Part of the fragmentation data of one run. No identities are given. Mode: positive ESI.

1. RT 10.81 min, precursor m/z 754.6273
peak_mz <- c(226.9480, 616.5631, 617.5499, 618.5564, 686.6428, 687.6442, 688.5064, 688.6185, 689.6158, 751.6389)
I <- c(18, 39, 20, 10, 100, 64, 11, 62, 25, 10)

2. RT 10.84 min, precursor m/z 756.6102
peak_mz <- c(226.9462, 616.5623, 618.5664, 686.6348, 687.6455, 688.4937, 688.6224, 689.6141, 690.6017, 754.7776)
I <- c(14, 8, 8, 54, 33, 11, 100, 43, 13, 9)

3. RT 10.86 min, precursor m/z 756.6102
peak_mz <- c(617.5507, 686.6462, 687.6235, 688.4847, 688.6213, 689.4988, 689.5411, 689.6219, 690.5450, 690.6287)
I <- c(9, 37, 18, 9, 100, 5, 11, 40, 5, 17)

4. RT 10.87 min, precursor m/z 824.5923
peak_mz <- c(226.9500, 686.5110, 686.6238, 687.6469, 688.6237, 689.4592, 689.5382, 689.6241, 690.5924, 690.6328)
I <- c(17, 8, 40, 24, 100, 7, 10, 55, 8, 14)

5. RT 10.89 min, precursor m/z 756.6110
peak_mz <- c(368.3513, 617.5555, 618.5765, 686.6416, 687.6415, 688.5267, 688.6245, 689.5264, 689.6190, 690.6287)
I <- c(5, 6, 5, 23, 13, 16, 100, 6, 44, 10)

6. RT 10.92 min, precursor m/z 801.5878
peak_mz <- c(158.9616, 226.9521, 243.0629, 412.3659, 662.6006, 663.6196, 664.5950, 668.5905, 799.6928, 799.7828)
I <- c(20, 53, 13, 17, 100, 48, 21, 18, 13, 25)

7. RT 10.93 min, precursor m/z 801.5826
peak_mz <- c(158.9653, 226.9464, 412.3730, 662.6022, 663.6096, 664.6104, 668.5796, 668.6229, 669.6035, 801.5851)
I <- c(14, 28, 12, 91, 58, 22, 36, 17, 14, 100)

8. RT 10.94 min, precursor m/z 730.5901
peak_mz <- c(226.9485, 659.5931, 660.5910, 662.4791, 662.6013, 663.6091, 664.6227, 686.4401, 727.4727, 728.4673)
I <- c(10, 7, 8, 11, 100, 46, 11, 11, 6, 7)

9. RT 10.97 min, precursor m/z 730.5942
peak_mz <- c(158.9592, 226.9548, 661.6027, 662.4323, 662.6061, 663.6101, 664.6190, 686.4445, 728.6190, 730.5901)
I <- c(8, 9, 10, 8, 100, 47, 10, 10, 6, 8)

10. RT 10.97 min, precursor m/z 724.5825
peak_mz <- c(227.1618, 317.2039, 338.3857, 656.4712, 656.5892, 657.5989, 658.5756, 685.4502, 686.4405, 722.5976)
I <- c(8, 11, 7, 11, 100, 50, 7, 17, 11, 9)

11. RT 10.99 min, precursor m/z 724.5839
peak_mz <- c(158.9646, 163.1161, 656.5914, 657.6028, 658.6071, 659.6121, 685.4456, 686.4189, 722.6114, 722.6514)
I <- c(5, 5, 100, 42, 15, 5, 17, 9, 5, 7)

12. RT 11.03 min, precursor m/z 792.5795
peak_mz <- c(196.0912, 226.9523, 270.9811, 453.1652, 656.5059, 656.5961, 657.5590, 657.6071, 658.5985, 790.6930)
I <- c(5, 10, 7, 5, 14, 100, 15, 29, 8, 5)

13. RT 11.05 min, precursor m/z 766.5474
peak_mz <- c(158.9392, 158.9622, 226.9477, 630.4684, 630.5760, 631.5860, 632.5781, 764.5261, 764.6296, 764.7075)
I <- c(10, 17, 38, 9, 100, 43, 15, 12, 11, 22)

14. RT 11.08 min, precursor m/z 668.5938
peak_mz <- c(139.1383, 158.9413, 226.9542, 252.2745, 264.2642, 282.2541, 294.9300, 665.5886, 666.5709, 668.5979)
I <- c(6, 9, 39, 7, 7, 9, 7, 12, 9, 100)

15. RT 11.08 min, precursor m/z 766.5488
peak_mz <- c(135.0007, 158.9649, 226.9099, 226.9503, 630.5828, 631.5774, 632.5401, 632.5932, 764.1863, 764.7051)
I <- c(8, 19, 8, 38, 100, 61, 7, 18, 7, 30)

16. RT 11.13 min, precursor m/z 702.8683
peak_mz <- c(158.9404, 158.9627, 226.9513, 294.9308, 295.9389, 362.9234, 631.5316, 631.5787, 632.5833, 700.6337)
I <- c(11, 30, 100, 4, 4, 15, 5, 9, 8, 5)

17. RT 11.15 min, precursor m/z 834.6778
peak_mz <- c(158.9660, 226.9511, 270.9760, 362.9258, 430.9164, 630.5713, 630.6219, 832.6904, 832.7512, 834.6741)
I <- c(21, 100, 6, 23, 13, 14, 6, 6, 6, 41)

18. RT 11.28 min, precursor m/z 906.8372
peak_mz <- c(158.9627, 226.9518, 227.9592, 294.9426, 362.9287, 430.9111, 498.9041, 566.8804, 836.6532, 838.6294)
I <- c(20, 100, 8, 11, 34, 25, 8, 6, 6, 7)

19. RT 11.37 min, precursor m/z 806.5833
peak_mz <- c(226.9508, 670.4986, 670.6057, 671.6130, 672.5765, 672.6134, 802.7365, 803.7266, 804.6622, 804.7518)
I <- c(9, 9, 100, 44, 5, 11, 4, 4, 6, 15)

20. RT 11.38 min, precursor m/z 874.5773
peak_mz <- c(158.9651, 226.9498, 294.9409, 670.6016, 671.6185)
I <- c(71, 100, 5, 21, 17)

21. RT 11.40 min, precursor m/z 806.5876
peak_mz <- c(670.6090, 671.6142, 672.6147, 804.7279)
I <- c(100, 43, 11, 9)

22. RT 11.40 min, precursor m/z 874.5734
peak_mz <- c(158.9636, 226.9498, 430.9021, 670.4843, 670.6119, 671.6232)
I <- c(96, 100, 4, 4, 30, 15)

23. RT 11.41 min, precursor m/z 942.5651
peak_mz <- c(158.9626, 226.9501, 294.9344, 670.6078, 671.5708, 671.6087)
I <- c(39, 100, 15, 21, 4, 7)

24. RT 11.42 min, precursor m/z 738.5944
peak_mz <- c(670.6106, 671.6100, 672.6161)
I <- c(100, 39, 11)

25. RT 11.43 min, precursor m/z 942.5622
peak_mz <- c(158.9628, 226.9506, 294.9392, 670.5515, 670.6157, 671.6139)
I <- c(30, 100, 10, 4, 14, 7)

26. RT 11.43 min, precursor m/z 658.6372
peak_mz <- c(264.2562, 283.2920, 591.4992, 656.4678, 656.5037, 656.5479, 656.5942)
I <- c(25, 24, 18, 22, 21, 39, 100)

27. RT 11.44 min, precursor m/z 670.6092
peak_mz <- c(668.5890, 670.6099)
I <- c(2, 100)

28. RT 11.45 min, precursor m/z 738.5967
peak_mz <- c(670.6099, 671.6136, 672.6155)
I <- c(100, 53, 14)

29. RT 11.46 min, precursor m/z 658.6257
peak_mz <- c(282.2567, 490.3843, 655.5583, 655.6166, 656.5975, 658.6285)
I <- c(2, 1, 2, 2, 9, 100)

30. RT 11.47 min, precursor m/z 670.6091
peak_mz <- c(668.5919, 670.6075)
I <- c(2, 100)

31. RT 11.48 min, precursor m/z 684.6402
peak_mz <- c(282.2805, 318.2081, 357.1604, 386.3796, 618.3159, 682.6142, 684.6431)
I <- c(4, 2, 2, 2, 2, 2, 100)

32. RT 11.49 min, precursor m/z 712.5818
peak_mz <- c(324.2508, 325.2549, 644.4730, 644.5897, 645.5934, 646.5560, 646.6020)
I <- c(16, 6, 5, 100, 48, 5, 8)

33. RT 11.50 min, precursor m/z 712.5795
peak_mz <- c(324.2479, 644.4292, 644.5933, 645.5980, 646.6030)
I <- c(24, 4, 100, 51, 18)

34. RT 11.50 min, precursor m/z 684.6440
peak_mz <- c(97.1033, 123.0993, 139.1345, 226.9576, 263.2371, 296.2650, 586.5269, 641.5490, 682.5784, 684.6390)
I <- c(2, 2, 2, 3, 2, 2, 2, 2, 2, 100)

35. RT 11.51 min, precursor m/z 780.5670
peak_mz <- c(644.5923, 645.5905, 646.6063)
I <- c(100, 42, 16)

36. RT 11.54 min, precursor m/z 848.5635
peak_mz <- c(158.9619, 226.9482, 644.5099, 644.5748, 645.5919, 646.5557, 646.6051, 846.6893, 846.7965)
I <- c(100, 76, 5, 35, 26, 5, 6, 4, 5)

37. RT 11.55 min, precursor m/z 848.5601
peak_mz <- c(158.9624, 159.9678, 226.9507, 644.5935, 645.5048, 645.6020, 646.5858, 846.7704)
I <- c(66, 4, 100, 58, 5, 13, 4, 5)

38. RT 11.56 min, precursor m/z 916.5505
peak_mz <- c(158.9621, 226.9485, 294.9310, 644.6031, 645.5883)
I <- c(40, 100, 14, 12, 7)

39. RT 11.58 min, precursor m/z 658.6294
peak_mz <- c(384.3617, 643.5737, 656.6279, 658.6292)
I <- c(1, 1, 1, 100)

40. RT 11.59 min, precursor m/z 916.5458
peak_mz <- c(158.9624, 226.9489, 227.9466, 294.9363, 644.5315, 644.5933, 645.5575, 645.6025)
I <- c(40, 100, 5, 10, 4, 10, 6, 6)

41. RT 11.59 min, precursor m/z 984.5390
peak_mz <- c(158.9612, 226.9497, 294.9300, 362.9186, 644.6056, 645.6067)
I <- c(32, 100, 12, 6, 8, 6)

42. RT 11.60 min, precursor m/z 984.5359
peak_mz <- c(158.9636, 226.9510, 294.9337, 362.9243, 644.5895)
I <- c(32, 100, 7, 5, 14)

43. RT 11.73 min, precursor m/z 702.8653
peak_mz <- c(158.9357, 158.9624, 226.9504, 227.9577, 294.9424, 297.9904, 362.9067, 362.9430, 700.5364, 700.6365)
I <- c(6, 25, 100, 4, 12, 4, 6, 7, 5, 34)

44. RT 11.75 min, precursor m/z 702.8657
peak_mz <- c(158.9652, 226.9084, 226.9493, 227.9532, 294.9115, 294.9439, 362.9274, 700.6567)
I <- c(27, 8, 100, 8, 4, 4, 13, 37)

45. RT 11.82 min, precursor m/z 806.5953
peak_mz <- c(226.9022, 226.9485, 670.4528, 670.6116, 671.6178, 672.6120, 673.5690, 804.6053, 804.6797, 804.7416)
I <- c(6, 22, 5, 100, 57, 19, 6, 7, 12, 29)

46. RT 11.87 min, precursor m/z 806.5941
peak_mz <- c(158.9639, 226.9494, 232.9108, 322.1852, 670.6122, 671.4526, 671.6133, 672.6189, 804.5426, 804.7446)
I <- c(5, 25, 5, 4, 100, 6, 48, 12, 6, 28)

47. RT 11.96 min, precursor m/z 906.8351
peak_mz <- c(158.9624, 217.0479, 226.9499, 294.8854, 294.9331, 362.9261, 430.8334, 430.9160, 498.8924, 903.8000)
I <- c(63, 5, 100, 6, 10, 42, 7, 34, 7, 6)

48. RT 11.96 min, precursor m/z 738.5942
peak_mz <- c(158.9580, 226.9488, 265.9594, 474.3721, 474.4050, 670.4857, 670.6179, 671.6252, 672.6279, 673.6423)
I <- c(5, 28, 10, 8, 8, 7, 100, 27, 15, 10)

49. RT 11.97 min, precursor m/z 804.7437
peak_mz <- c(158.9660, 226.9474, 294.9382, 362.9133, 602.3331, 670.6190, 671.6164, 672.6223, 802.6832, 802.7448)
I <- c(17, 68, 9, 12, 8, 100, 34, 12, 7, 9)

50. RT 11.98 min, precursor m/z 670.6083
peak_mz <- c(135.0011, 158.9630, 167.0600, 226.9543, 227.9412, 282.2841, 329.0387, 667.5671, 668.5937, 670.6084)
I <- c(8, 7, 6, 19, 5, 5, 7, 10, 6, 100)

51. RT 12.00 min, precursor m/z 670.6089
peak_mz <- c(134.9945, 158.9622, 226.9555, 264.2633, 319.3094, 455.3463, 602.3065, 668.6002, 668.6987, 670.6080)
I <- c(8, 11, 11, 10, 6, 6, 5, 11, 6, 100)

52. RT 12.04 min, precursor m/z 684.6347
peak_mz <- c(158.9658, 176.0556, 204.1633, 226.9445, 243.9431, 342.9572, 345.1728, 583.3578, 682.5975, 684.6360)
I <- c(6, 5, 5, 22, 8, 6, 6, 8, 10, 100)

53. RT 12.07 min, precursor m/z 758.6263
peak_mz <- c(158.9647, 216.9202, 226.9438, 688.5999, 688.6407, 689.6325, 690.5956, 690.6434, 691.6442, 692.6436)
I <- c(12, 12, 33, 11, 15, 14, 55, 100, 46, 16)

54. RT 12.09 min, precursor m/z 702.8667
peak_mz <- c(158.9634, 226.9495, 227.9534, 294.9386, 362.9240, 700.6573)
I <- c(23, 100, 5, 9, 12, 12)

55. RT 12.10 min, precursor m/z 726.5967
peak_mz <- c(200.9470, 216.9205, 226.9473, 252.8823, 362.9239, 658.6139, 659.6181, 660.6193, 685.4240, 686.4417)
I <- c(8, 6, 14, 8, 7, 100, 54, 9, 23, 7)

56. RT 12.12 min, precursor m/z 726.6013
peak_mz <- c(158.9637, 200.9495, 216.9216, 226.9507, 658.4987, 658.6055, 659.6166, 660.6190, 685.4496, 686.4479)
I <- c(8, 7, 10, 20, 9, 100, 56, 14, 12, 7)

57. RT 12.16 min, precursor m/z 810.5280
peak_mz <- c(158.9698, 200.9505, 226.9557, 270.9511, 336.9298, 338.9394, 602.3281, 672.6179, 808.8433, 810.5356)
I <- c(6, 46, 16, 8, 17, 6, 7, 6, 7, 100)

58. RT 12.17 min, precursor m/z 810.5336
peak_mz <- c(184.0771, 200.9516, 226.9498, 270.9791, 336.9273, 602.3025, 603.3193, 618.2573, 807.7532, 810.5359)
I <- c(7, 25, 15, 5, 9, 5, 5, 5, 6, 100)

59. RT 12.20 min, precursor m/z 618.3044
peak_mz <- c(169.9882, 226.0113, 226.9545, 264.2693, 336.9317, 393.9698, 539.9725, 557.9925, 616.2839, 618.3043)
I <- c(3, 8, 5, 6, 3, 4, 4, 4, 10, 100)

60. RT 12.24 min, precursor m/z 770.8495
peak_mz <- c(158.9627, 226.9496, 294.9348, 362.9229, 430.9108)
I <- c(13, 100, 5, 14, 9)

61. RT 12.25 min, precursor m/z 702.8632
peak_mz <- c(158.9636, 184.0739, 226.9499, 294.9343, 362.9248, 430.9103)
I <- c(23, 15, 100, 5, 9, 5)

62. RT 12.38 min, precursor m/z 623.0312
peak_mz <- c(331.9550, 393.9700, 413.9757, 415.9713, 455.9858, 475.9963, 477.9867, 540.0035, 558.0162, 623.0317)
I <- c(10, 18, 11, 14, 22, 20, 25, 78, 28, 100)

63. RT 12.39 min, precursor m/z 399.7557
peak_mz <- c(133.9657, 151.9775, 184.0706, 185.0787, 254.0121, 256.0029, 264.2739, 265.2763, 274.0108, 319.9658)
I <- c(19, 10, 100, 11, 12, 60, 18, 9, 21, 10)

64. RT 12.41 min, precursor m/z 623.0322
peak_mz <- c(289.9449, 393.9665, 413.9740, 455.9764, 475.9956, 477.9855, 540.0068, 541.0113, 558.0033, 623.0360)
I <- c(19, 21, 20, 17, 26, 32, 100, 18, 27, 96)

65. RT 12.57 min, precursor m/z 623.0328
peak_mz <- c(331.9538, 393.9716, 413.9767, 415.9714, 455.9895, 475.9937, 477.9896, 540.0073, 558.0163, 623.0316)
I <- c(12, 27, 13, 15, 18, 25, 41, 100, 35, 88)

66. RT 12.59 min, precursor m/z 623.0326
peak_mz <- c(331.9532, 393.9693, 413.9788, 415.9714, 455.9865, 475.9942, 477.9892, 540.0031, 558.0159, 623.0319)
I <- c(13, 29, 15, 19, 23, 25, 33, 100, 33, 98)

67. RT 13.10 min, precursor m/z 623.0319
peak_mz <- c(393.9702, 413.9734, 415.9720, 455.9879, 475.9913, 477.9904, 540.0074, 541.0075, 558.0184, 623.0308)
I <- c(23, 14, 14, 21, 23, 37, 100, 12, 30, 85)

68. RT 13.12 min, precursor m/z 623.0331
peak_mz <- c(393.9667, 413.9780, 415.9722, 455.9880, 475.9945, 477.9887, 540.0059, 541.0096, 558.0189, 623.0327)
I <- c(20, 16, 13, 19, 25, 46, 99, 13, 38, 100)

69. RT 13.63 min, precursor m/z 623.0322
peak_mz <- c(331.9510, 393.9680, 413.9765, 415.9700, 455.9899, 475.9937, 477.9889, 540.0067, 558.0170, 623.0322)
I <- c(13, 18, 12, 13, 19, 23, 39, 100, 30, 90)

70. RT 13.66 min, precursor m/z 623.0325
peak_mz <- c(393.9689, 413.9765, 415.9697, 455.9862, 475.9934, 477.9896, 540.0054, 541.0105, 558.0169, 623.0315)
I <- c(23, 15, 12, 22, 26, 40, 100, 11, 31, 89)

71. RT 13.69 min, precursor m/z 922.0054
peak_mz <- c(177.0184, 922.0073)
I <- c(7, 100)

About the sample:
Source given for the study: animalia
Acquired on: maXis
Preparation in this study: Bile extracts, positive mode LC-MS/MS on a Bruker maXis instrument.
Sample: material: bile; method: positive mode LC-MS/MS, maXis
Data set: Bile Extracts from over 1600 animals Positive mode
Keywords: Bile Acids, Animals, Bile Salts
